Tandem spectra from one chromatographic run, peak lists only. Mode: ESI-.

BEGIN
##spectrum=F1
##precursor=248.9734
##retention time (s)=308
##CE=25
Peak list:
mz=112.9844 int=10
mz=248.9732 int=999
END

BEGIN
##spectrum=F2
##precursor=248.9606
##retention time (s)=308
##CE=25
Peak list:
mz=112.9844 int=999
END

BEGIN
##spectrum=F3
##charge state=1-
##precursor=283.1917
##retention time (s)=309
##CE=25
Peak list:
mz=283.1661 int=396
mz=283.1929 int=746
mz=283.2275 int=529
mz=283.2625 int=999
END

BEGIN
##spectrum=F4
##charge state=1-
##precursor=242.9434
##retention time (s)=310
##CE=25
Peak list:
mz=99.0832 int=38
mz=106.0245 int=39
mz=146.9599 int=337
mz=174.9553 int=999
mz=225.1499 int=82
END

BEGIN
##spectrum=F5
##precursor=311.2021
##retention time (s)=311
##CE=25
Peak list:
mz=146.9606 int=132
mz=149.0963 int=104
mz=174.9554 int=999
mz=230.0568 int=50
mz=242.9416 int=66
mz=311.1975 int=514
END

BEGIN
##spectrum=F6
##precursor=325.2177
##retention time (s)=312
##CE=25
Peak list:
mz=81.1087 int=105
mz=94.1286 int=79
mz=156.8790 int=93
mz=325.2184 int=999
END

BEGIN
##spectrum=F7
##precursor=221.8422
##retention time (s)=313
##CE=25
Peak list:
mz=97.4758 int=74
mz=97.4810 int=65
mz=130.9961 int=63
mz=162.8399 int=72
mz=173.4239 int=64
mz=217.5392 int=68
mz=221.8421 int=999
END

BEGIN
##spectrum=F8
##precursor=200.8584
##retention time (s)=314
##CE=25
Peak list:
mz=75.0068 int=238
mz=77.9575 int=115
mz=88.0630 int=124
mz=97.0276 int=206
mz=99.9240 int=264
mz=139.1116 int=485
mz=143.1069 int=131
mz=183.1018 int=216
mz=200.8595 int=999
END

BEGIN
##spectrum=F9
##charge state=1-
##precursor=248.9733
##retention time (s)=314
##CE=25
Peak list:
mz=112.9845 int=9
mz=248.9731 int=999
END

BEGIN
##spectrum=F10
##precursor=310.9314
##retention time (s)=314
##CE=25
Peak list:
mz=146.9600 int=47
mz=174.9552 int=999
mz=291.2783 int=59
END

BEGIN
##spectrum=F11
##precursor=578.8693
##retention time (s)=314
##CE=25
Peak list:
mz=102.9554 int=628
mz=105.0439 int=318
mz=238.9308 int=432
mz=306.9175 int=330
mz=534.1484 int=999
END

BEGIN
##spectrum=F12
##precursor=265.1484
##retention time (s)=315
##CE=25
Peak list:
mz=219.8453 int=186
mz=219.9121 int=116
mz=220.8176 int=110
mz=265.1475 int=999
END

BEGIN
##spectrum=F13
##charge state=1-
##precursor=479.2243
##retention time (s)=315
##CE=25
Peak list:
mz=95.0444 int=968
mz=98.2075 int=949
mz=111.1081 int=999
mz=175.3647 int=890
mz=230.5856 int=962
END

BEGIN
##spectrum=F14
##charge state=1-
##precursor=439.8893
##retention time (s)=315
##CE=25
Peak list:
mz=208.8252 int=411
mz=209.1574 int=367
mz=235.9251 int=999
mz=418.4835 int=391
END

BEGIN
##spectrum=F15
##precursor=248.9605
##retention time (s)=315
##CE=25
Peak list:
mz=112.9844 int=999
END

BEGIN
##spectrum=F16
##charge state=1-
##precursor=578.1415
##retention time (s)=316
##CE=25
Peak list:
mz=97.4749 int=113
mz=97.4812 int=139
mz=109.6105 int=60
mz=140.2511 int=56
mz=340.0125 int=70
mz=533.1442 int=999
mz=578.1414 int=411
END

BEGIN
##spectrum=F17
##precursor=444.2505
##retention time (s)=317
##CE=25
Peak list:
mz=106.8951 int=94
mz=110.9969 int=80
mz=359.1572 int=102
mz=360.1542 int=999
mz=428.2184 int=620
mz=444.2515 int=164
END

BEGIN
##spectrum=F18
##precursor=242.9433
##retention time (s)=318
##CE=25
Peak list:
mz=146.9605 int=359
mz=174.9552 int=999
mz=225.1491 int=106
END

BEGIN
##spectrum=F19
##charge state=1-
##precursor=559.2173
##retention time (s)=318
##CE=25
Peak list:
mz=96.0295 int=75
mz=97.3570 int=83
mz=97.4790 int=453
mz=169.4361 int=90
mz=199.3377 int=79
mz=268.6247 int=77
mz=542.3297 int=97
mz=559.2169 int=999
END

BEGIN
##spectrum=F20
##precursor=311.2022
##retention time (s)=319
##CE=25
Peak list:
mz=146.9604 int=68
mz=149.0962 int=117
mz=161.0592 int=62
mz=174.9554 int=999
mz=286.8077 int=73
mz=311.1985 int=777
END

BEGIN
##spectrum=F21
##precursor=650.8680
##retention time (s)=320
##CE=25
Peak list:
mz=174.9558 int=848
mz=242.9434 int=999
mz=287.1806 int=305
mz=353.2994 int=299
mz=365.3431 int=369
mz=388.1437 int=302
mz=590.4186 int=342
END

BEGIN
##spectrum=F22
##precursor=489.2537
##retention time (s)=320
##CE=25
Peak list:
mz=88.5439 int=475
mz=91.4654 int=517
mz=94.2718 int=432
mz=94.3989 int=527
mz=97.4768 int=999
mz=149.8355 int=488
mz=184.9172 int=578
END

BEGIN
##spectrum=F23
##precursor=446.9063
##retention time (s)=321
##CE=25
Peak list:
mz=77.7133 int=101
mz=97.4817 int=144
mz=107.5041 int=102
mz=133.8045 int=100
mz=137.5636 int=100
mz=174.9551 int=999
mz=242.9428 int=543
END

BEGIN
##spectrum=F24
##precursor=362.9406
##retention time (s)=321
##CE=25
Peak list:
mz=97.4758 int=494
mz=97.4814 int=350
mz=158.9769 int=999
mz=215.4022 int=222
mz=226.9660 int=319
END

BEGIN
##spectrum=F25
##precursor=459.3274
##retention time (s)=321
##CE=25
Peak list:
mz=78.0463 int=77
mz=92.0965 int=78
mz=105.1070 int=78
mz=459.3260 int=999
END

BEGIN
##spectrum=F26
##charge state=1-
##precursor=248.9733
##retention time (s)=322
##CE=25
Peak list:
mz=112.9843 int=13
mz=248.9731 int=999
END

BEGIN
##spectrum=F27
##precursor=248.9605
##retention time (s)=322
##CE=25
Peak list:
mz=112.9844 int=999
END

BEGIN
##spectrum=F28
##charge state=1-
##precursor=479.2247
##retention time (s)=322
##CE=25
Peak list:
mz=91.7444 int=494
mz=97.4760 int=999
mz=97.4811 int=534
mz=176.4266 int=507
END

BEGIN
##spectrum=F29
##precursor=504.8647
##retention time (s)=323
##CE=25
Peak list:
mz=129.9865 int=399
mz=164.9273 int=905
mz=174.9552 int=620
mz=232.9151 int=999
mz=299.8708 int=480
mz=445.2878 int=443
mz=473.8350 int=482
END

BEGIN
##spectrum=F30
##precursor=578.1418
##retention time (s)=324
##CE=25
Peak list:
mz=77.8798 int=119
mz=253.1777 int=129
mz=265.0368 int=123
mz=533.1435 int=999
mz=578.1386 int=251
END

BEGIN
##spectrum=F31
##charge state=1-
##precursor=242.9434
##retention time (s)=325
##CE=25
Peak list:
mz=102.8952 int=33
mz=120.9989 int=33
mz=146.9601 int=213
mz=174.9554 int=999
mz=175.0640 int=32
mz=225.1494 int=74
mz=230.2071 int=44
END

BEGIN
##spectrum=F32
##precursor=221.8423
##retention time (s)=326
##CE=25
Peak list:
mz=82.9677 int=90
mz=108.9032 int=74
mz=221.8422 int=999
END

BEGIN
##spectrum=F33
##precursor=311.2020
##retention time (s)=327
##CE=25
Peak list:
mz=84.0251 int=64
mz=89.8604 int=70
mz=146.9603 int=133
mz=149.0960 int=163
mz=163.9683 int=88
mz=174.9552 int=921
mz=286.8115 int=68
mz=311.1992 int=999
END

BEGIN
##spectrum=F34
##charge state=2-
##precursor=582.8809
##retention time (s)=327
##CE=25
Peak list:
mz=97.4775 int=999
mz=101.0302 int=267
mz=169.4118 int=269
mz=174.9552 int=971
mz=212.9465 int=274
mz=242.9435 int=969
mz=310.9305 int=533
mz=346.6667 int=276
mz=528.6315 int=309
mz=1031.2882 int=322
END

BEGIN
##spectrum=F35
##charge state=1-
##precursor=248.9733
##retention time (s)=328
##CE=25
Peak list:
mz=112.9843 int=12
mz=248.9731 int=999
END

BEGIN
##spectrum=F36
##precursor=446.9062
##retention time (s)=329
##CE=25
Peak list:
mz=95.8407 int=91
mz=97.4797 int=204
mz=174.9552 int=999
mz=242.9426 int=354
mz=247.1873 int=95
mz=311.4986 int=99
END

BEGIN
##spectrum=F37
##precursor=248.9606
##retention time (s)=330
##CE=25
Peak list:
mz=112.9844 int=999
END

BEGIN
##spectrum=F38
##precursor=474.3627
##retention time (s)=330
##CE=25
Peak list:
mz=218.0644 int=72
mz=275.0893 int=81
mz=418.2325 int=68
mz=474.3633 int=999
END

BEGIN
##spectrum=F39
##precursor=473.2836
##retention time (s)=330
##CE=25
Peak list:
mz=107.0368 int=54
mz=229.0546 int=53
mz=336.1831 int=61
mz=383.4568 int=69
mz=392.2091 int=58
mz=473.2824 int=999
END

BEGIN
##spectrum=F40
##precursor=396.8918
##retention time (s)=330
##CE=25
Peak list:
mz=102.9313 int=292
mz=146.9225 int=853
mz=192.9288 int=999
mz=279.0946 int=248
END

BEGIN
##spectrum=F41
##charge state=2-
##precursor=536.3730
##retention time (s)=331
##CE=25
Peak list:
mz=97.4794 int=307
mz=128.4832 int=204
mz=136.3172 int=181
mz=184.0707 int=170
mz=221.7871 int=185
mz=339.3257 int=999
mz=408.5146 int=189
mz=432.5193 int=203
mz=471.5948 int=177
mz=536.3728 int=372
END

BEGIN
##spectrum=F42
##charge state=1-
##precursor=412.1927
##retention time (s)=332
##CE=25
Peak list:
mz=99.9241 int=190
mz=115.9196 int=156
mz=116.9270 int=414
mz=189.8989 int=102
mz=277.9958 int=115
mz=284.6961 int=142
mz=335.8256 int=114
mz=368.2044 int=138
mz=386.2131 int=999
END

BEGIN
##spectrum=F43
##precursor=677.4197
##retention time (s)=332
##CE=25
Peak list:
mz=114.0369 int=274
mz=174.0545 int=319
mz=229.1341 int=420
mz=229.8064 int=236
mz=255.1139 int=999
mz=278.1431 int=271
mz=337.9544 int=255
mz=385.9286 int=254
mz=589.6996 int=236
mz=599.4449 int=441
END

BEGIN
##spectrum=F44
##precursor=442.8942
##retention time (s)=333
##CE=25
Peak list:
mz=102.9555 int=999
mz=160.8916 int=184
mz=170.9434 int=136
mz=238.9319 int=294
mz=310.7741 int=119
mz=376.8656 int=140
END

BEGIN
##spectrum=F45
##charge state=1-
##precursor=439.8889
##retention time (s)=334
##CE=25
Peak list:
mz=86.9441 int=169
mz=102.1300 int=173
mz=112.9842 int=184
mz=160.0609 int=167
mz=235.9266 int=999
mz=309.0919 int=181
END

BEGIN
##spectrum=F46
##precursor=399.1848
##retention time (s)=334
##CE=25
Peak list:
mz=104.9274 int=87
mz=115.9193 int=245
mz=133.1024 int=80
mz=148.9181 int=282
mz=194.9242 int=365
mz=367.1939 int=249
mz=369.0506 int=78
mz=399.1845 int=999
END

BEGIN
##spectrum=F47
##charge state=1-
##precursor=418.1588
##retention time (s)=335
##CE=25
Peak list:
mz=129.1021 int=291
mz=134.8934 int=409
mz=281.8552 int=309
mz=372.6549 int=324
mz=383.1898 int=999
END

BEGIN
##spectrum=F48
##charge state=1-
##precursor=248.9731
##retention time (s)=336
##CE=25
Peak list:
mz=112.9844 int=31
mz=248.9731 int=999
END

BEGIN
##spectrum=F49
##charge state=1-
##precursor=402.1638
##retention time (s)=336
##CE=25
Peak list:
mz=99.9241 int=43
mz=115.9191 int=36
mz=116.9268 int=23
mz=118.8986 int=108
mz=119.9069 int=21
mz=129.9741 int=22
mz=134.8943 int=30
mz=135.9014 int=48
mz=366.1865 int=262
mz=402.1638 int=999
END

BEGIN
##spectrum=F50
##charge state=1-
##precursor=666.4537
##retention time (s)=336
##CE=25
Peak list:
mz=81.0274 int=23
mz=99.9239 int=21
mz=116.9274 int=110
mz=339.2002 int=25
mz=383.1394 int=32
mz=383.1898 int=999
mz=491.8153 int=24
mz=530.3282 int=25
END

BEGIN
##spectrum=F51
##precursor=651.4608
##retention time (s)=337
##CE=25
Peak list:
mz=99.9243 int=115
mz=148.9360 int=75
mz=174.9552 int=106
mz=242.9443 int=135
mz=284.2676 int=83
mz=366.1862 int=270
mz=367.1907 int=370
mz=515.2441 int=87
mz=651.4616 int=999
END

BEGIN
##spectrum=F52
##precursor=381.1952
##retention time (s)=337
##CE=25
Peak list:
mz=114.9326 int=194
mz=163.1113 int=56
mz=174.9554 int=57
mz=244.8959 int=107
mz=297.7606 int=52
mz=381.1957 int=999
END

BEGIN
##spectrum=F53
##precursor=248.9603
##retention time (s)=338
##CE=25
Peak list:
mz=112.9843 int=999
END

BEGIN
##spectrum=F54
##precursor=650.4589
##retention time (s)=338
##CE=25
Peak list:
mz=99.9241 int=76
mz=174.9554 int=173
mz=178.8654 int=65
mz=192.9844 int=65
mz=242.9429 int=178
mz=283.2649 int=91
mz=329.8379 int=66
mz=336.9513 int=70
mz=366.1866 int=665
mz=650.4587 int=999
END

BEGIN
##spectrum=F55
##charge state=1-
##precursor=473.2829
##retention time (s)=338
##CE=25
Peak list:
mz=79.9655 int=27
mz=211.8696 int=33
mz=212.8310 int=29
mz=362.2595 int=25
mz=381.8955 int=24
mz=414.4589 int=27
mz=473.2820 int=999
END

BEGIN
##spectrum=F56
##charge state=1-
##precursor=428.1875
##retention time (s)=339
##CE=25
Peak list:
mz=99.9242 int=814
mz=100.9318 int=303
mz=115.9193 int=920
mz=144.9229 int=283
mz=291.8844 int=456
mz=342.8136 int=217
mz=383.1900 int=999
END

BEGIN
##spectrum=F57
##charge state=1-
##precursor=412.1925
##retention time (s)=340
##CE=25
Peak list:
mz=99.9240 int=311
mz=115.9194 int=277
mz=116.9271 int=433
mz=152.9944 int=102
mz=269.7563 int=94
mz=274.1029 int=96
mz=283.2644 int=100
mz=366.1873 int=139
mz=368.2043 int=125
mz=386.2138 int=999
END

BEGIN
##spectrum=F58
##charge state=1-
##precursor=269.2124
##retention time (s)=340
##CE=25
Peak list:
mz=84.9417 int=96
mz=269.2117 int=999
END

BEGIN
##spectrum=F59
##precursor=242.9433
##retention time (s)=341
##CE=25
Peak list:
mz=128.0580 int=29
mz=146.9601 int=271
mz=174.9554 int=999
mz=225.1491 int=77
END

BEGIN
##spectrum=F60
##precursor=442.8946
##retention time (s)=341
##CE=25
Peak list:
mz=102.9556 int=999
mz=112.9843 int=332
mz=149.1686 int=214
mz=217.0596 int=182
mz=238.9317 int=202
mz=417.9005 int=195
END

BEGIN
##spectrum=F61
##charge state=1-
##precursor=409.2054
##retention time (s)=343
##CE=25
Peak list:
mz=99.9239 int=74
mz=116.9271 int=260
mz=204.7580 int=84
mz=339.1064 int=88
mz=409.2049 int=999
END

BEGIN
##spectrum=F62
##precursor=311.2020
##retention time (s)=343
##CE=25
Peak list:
mz=77.8847 int=67
mz=95.8897 int=47
mz=146.9608 int=58
mz=149.0961 int=79
mz=174.9555 int=999
mz=248.8622 int=46
mz=311.1983 int=637
END

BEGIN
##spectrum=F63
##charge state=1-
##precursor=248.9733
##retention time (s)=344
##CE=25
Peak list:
mz=112.9844 int=13
mz=248.9731 int=999
END

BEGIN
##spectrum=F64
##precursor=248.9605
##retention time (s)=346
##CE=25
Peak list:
mz=112.9844 int=999
END

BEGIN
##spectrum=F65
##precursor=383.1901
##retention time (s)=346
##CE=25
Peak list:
mz=91.1038 int=107
mz=116.9273 int=240
mz=173.0905 int=109
mz=204.1012 int=113
mz=376.0191 int=113
mz=383.1890 int=999
END

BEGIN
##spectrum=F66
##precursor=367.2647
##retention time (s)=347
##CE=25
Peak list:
mz=86.9636 int=172
mz=137.8871 int=166
mz=247.0076 int=176
mz=331.7023 int=168
mz=367.2633 int=999
END

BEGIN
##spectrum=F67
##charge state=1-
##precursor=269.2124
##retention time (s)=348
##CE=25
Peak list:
mz=225.2219 int=120
mz=269.2125 int=999
END

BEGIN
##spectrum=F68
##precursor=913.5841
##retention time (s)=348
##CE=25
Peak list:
mz=88.9361 int=101
mz=257.1539 int=156
mz=453.2312 int=122
mz=474.1844 int=130
mz=482.8228 int=125
mz=913.5781 int=999
END

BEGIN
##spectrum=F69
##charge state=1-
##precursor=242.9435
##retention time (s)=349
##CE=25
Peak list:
mz=114.0236 int=39
mz=115.0747 int=42
mz=146.9601 int=298
mz=147.0482 int=34
mz=174.9552 int=999
mz=225.1493 int=76
END

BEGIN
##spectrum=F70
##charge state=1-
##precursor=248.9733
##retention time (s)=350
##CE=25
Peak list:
mz=112.9843 int=14
mz=248.9731 int=999
END

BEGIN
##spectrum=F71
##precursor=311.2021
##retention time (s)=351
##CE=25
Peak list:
mz=120.0187 int=59
mz=146.9602 int=165
mz=149.0965 int=81
mz=150.0637 int=57
mz=174.9553 int=999
mz=311.1977 int=574
END

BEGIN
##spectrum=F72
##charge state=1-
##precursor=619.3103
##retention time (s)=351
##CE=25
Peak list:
mz=79.8566 int=692
mz=82.7938 int=684
mz=89.4570 int=628
mz=95.7518 int=636
mz=97.4769 int=999
mz=130.7903 int=659
mz=143.2694 int=652
mz=202.6541 int=627
mz=252.0364 int=710
mz=368.1211 int=767
END

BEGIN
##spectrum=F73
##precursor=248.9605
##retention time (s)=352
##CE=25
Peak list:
mz=112.9844 int=999
END

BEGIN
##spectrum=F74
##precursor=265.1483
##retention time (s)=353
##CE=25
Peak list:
mz=96.9583 int=94
mz=115.9628 int=112
mz=182.8241 int=92
mz=210.8054 int=92
mz=213.8540 int=95
mz=219.8459 int=103
mz=265.1479 int=999
END

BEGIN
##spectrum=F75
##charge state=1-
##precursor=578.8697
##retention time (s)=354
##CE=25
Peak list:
mz=92.0815 int=585
mz=139.0476 int=561
mz=238.9324 int=999
mz=273.0677 int=607
mz=429.8591 int=691
mz=486.0058 int=658
mz=523.9547 int=663
mz=524.2163 int=758
END

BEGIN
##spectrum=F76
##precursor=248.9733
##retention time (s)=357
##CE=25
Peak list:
mz=112.9844 int=13
mz=248.9731 int=999
END

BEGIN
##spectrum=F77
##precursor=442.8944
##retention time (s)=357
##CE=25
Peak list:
mz=102.9553 int=999
mz=121.9241 int=198
mz=170.9451 int=234
mz=238.9316 int=342
mz=253.3042 int=190
mz=319.2216 int=227
mz=440.8299 int=225
END

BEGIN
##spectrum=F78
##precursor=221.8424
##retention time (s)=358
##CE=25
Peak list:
mz=96.3677 int=76
mz=97.4767 int=179
mz=110.9166 int=78
mz=161.8934 int=129
mz=221.8419 int=999
END

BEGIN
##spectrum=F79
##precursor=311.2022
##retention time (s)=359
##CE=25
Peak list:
mz=146.9599 int=57
mz=149.0961 int=92
mz=174.9555 int=999
mz=311.1989 int=520
END

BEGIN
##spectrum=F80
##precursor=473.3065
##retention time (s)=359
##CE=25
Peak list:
mz=143.9541 int=767
mz=283.2974 int=899
mz=297.1690 int=881
mz=329.6588 int=999
mz=379.9797 int=909
END

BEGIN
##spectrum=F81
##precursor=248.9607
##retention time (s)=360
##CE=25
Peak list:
mz=112.9844 int=999
END

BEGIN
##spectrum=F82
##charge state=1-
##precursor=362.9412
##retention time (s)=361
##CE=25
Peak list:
mz=97.4770 int=376
mz=105.3649 int=154
mz=108.3973 int=146
mz=113.5128 int=163
mz=124.9391 int=163
mz=158.9768 int=999
mz=223.5443 int=182
mz=226.9661 int=313
mz=306.5609 int=184
END

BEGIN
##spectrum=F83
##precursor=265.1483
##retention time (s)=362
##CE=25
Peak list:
mz=76.9720 int=70
mz=97.4774 int=157
mz=124.3981 int=75
mz=150.4510 int=84
mz=177.5144 int=85
mz=219.8455 int=136
mz=265.1479 int=999
END

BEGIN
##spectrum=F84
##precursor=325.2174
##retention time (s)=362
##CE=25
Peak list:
mz=76.5070 int=109
mz=97.4784 int=172
mz=99.0796 int=94
mz=230.4983 int=111
mz=325.2179 int=999
END

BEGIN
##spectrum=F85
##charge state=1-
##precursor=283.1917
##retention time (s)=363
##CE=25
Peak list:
mz=107.0484 int=325
mz=107.1071 int=299
mz=283.1918 int=999
END

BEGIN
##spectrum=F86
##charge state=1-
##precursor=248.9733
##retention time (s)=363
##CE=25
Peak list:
mz=112.9843 int=14
mz=248.9731 int=999
END

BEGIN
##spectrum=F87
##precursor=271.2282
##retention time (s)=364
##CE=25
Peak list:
mz=117.0142 int=121
mz=207.1538 int=112
mz=271.2281 int=999
END

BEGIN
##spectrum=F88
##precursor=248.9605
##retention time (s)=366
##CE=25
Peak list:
mz=112.9843 int=999
END

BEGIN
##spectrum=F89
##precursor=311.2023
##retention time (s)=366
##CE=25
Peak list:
mz=146.9599 int=57
mz=149.0964 int=102
mz=174.9555 int=999
mz=274.2788 int=57
END

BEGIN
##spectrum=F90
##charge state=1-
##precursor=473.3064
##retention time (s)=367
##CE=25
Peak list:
mz=94.9466 int=168
mz=125.0398 int=193
mz=458.9665 int=173
mz=473.3048 int=999
END

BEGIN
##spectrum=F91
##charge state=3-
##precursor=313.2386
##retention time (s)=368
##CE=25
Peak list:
mz=75.0066 int=925
mz=97.4786 int=578
mz=244.8982 int=403
mz=313.2377 int=999
mz=334.6599 int=268
mz=352.1645 int=285
mz=376.9476 int=280
mz=434.3240 int=269
mz=529.2397 int=276
mz=617.1158 int=294
END

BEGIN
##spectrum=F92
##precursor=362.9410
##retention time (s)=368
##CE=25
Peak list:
mz=91.2501 int=215
mz=97.4766 int=261
mz=97.6713 int=188
mz=114.3091 int=160
mz=158.9777 int=999
mz=226.9659 int=295
mz=248.5802 int=190
END

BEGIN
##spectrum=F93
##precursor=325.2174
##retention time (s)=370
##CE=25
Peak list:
mz=229.2872 int=93
mz=279.8555 int=123
mz=325.2174 int=999
END

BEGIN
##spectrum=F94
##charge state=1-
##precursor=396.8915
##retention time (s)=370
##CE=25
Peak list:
mz=90.9312 int=396
mz=146.9224 int=854
mz=148.9381 int=305
mz=156.1051 int=305
mz=171.0273 int=351
mz=192.9283 int=999
END

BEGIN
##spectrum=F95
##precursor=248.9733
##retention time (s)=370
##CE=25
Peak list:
mz=112.9843 int=14
mz=248.9732 int=999
END

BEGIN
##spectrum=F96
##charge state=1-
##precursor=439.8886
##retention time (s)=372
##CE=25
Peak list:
mz=97.4792 int=999
mz=138.8621 int=920
mz=202.9695 int=740
END

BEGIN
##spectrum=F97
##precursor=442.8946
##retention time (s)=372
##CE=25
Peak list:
mz=102.9554 int=999
mz=112.9844 int=432
mz=167.0487 int=195
mz=191.9048 int=219
mz=238.9306 int=296
mz=358.8645 int=219
mz=415.4712 int=227
mz=430.0520 int=240
END

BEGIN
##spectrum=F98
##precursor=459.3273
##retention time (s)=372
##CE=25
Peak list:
mz=105.9495 int=52
mz=174.9547 int=56
mz=218.9841 int=49
mz=302.3297 int=42
mz=459.3272 int=999
END

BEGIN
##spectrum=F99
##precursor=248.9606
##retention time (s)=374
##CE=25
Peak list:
mz=112.9844 int=999
END

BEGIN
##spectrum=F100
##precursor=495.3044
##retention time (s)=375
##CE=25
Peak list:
mz=95.9326 int=999
mz=168.1633 int=925
mz=210.1184 int=943
mz=289.2534 int=965
END

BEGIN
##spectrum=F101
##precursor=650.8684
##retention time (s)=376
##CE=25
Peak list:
mz=174.9555 int=791
mz=242.9424 int=999
mz=310.9306 int=395
mz=366.4493 int=193
mz=580.3455 int=181
END

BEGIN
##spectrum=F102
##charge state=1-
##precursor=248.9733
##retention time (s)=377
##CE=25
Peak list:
mz=112.9844 int=14
mz=248.9731 int=999
END

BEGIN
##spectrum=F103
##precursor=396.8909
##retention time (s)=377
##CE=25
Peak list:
mz=90.9315 int=486
mz=146.9225 int=941
mz=167.8208 int=318
mz=181.1637 int=341
mz=192.9286 int=999
mz=313.9794 int=394
END

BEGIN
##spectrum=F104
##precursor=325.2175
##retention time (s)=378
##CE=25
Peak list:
mz=80.9338 int=80
mz=84.8946 int=88
mz=89.9971 int=86
mz=98.1231 int=75
mz=128.8637 int=80
mz=163.1117 int=86
mz=325.2178 int=999
END

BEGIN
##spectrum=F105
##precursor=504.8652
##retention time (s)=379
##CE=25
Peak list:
mz=164.9266 int=999
mz=174.9548 int=468
mz=232.9144 int=535
mz=273.2141 int=350
END

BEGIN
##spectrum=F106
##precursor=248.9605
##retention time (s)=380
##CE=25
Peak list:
mz=112.9844 int=999
END

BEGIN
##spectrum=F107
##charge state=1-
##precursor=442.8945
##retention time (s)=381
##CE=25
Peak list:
mz=95.8246 int=171
mz=97.4772 int=564
mz=97.4829 int=152
mz=102.9554 int=999
mz=191.5957 int=166
mz=238.9323 int=202
END

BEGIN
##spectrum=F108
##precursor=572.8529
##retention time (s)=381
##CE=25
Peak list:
mz=140.0526 int=635
mz=164.9270 int=999
mz=173.0200 int=832
mz=264.9378 int=744
END

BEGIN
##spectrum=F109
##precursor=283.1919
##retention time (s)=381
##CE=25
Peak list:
mz=79.0438 int=392
mz=210.7586 int=352
mz=283.1934 int=999
END

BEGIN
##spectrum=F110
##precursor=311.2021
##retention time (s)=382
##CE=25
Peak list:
mz=146.9599 int=81
mz=149.0970 int=60
mz=174.9555 int=999
mz=256.7836 int=52
mz=311.1989 int=738
END

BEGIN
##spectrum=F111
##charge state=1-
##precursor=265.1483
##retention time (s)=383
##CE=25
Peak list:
mz=80.9511 int=91
mz=152.1562 int=90
mz=219.8446 int=170
mz=265.1478 int=999
END

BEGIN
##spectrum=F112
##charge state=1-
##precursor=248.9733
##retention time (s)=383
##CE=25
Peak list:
mz=112.9844 int=14
mz=248.9731 int=999
END

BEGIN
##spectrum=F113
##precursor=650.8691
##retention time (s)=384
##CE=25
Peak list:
mz=174.9557 int=834
mz=192.0369 int=222
mz=242.9430 int=999
mz=310.9331 int=284
mz=460.4984 int=214
END

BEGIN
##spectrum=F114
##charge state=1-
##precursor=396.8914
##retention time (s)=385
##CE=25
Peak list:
mz=90.9318 int=305
mz=144.8974 int=300
mz=145.1773 int=281
mz=146.9227 int=999
mz=192.9277 int=857
mz=374.2614 int=290
END

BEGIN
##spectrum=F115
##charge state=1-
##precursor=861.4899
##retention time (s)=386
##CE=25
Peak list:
mz=146.0772 int=220
mz=222.9843 int=248
mz=255.2328 int=999
mz=327.2284 int=318
mz=342.6950 int=239
mz=580.8757 int=504
END

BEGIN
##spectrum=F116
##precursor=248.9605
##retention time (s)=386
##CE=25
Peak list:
mz=112.9843 int=999
END

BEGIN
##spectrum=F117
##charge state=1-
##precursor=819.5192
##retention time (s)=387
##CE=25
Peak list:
mz=149.9886 int=70
mz=150.1263 int=71
mz=281.2487 int=999
mz=283.2440 int=259
mz=327.2347 int=442
mz=343.3254 int=73
mz=372.7334 int=78
mz=476.3962 int=77
mz=819.5129 int=289
END

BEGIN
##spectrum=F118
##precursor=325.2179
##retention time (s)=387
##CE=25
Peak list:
mz=120.0719 int=83
mz=120.1213 int=78
mz=154.0498 int=77
mz=163.1118 int=112
mz=298.1411 int=73
mz=325.2179 int=999
END

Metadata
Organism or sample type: Homo sapiens
Acquired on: Thermo Q Exactive Orbitrap
Run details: a blank or control run
Extract: methanol-chloroform lipid extraction
Strain: RCC4
Medium: DMEM with 10% fetal bovine serum
Method: negative ion mode
Material: renal cancer cells
Genotype: control shRNA (shNC)
Project: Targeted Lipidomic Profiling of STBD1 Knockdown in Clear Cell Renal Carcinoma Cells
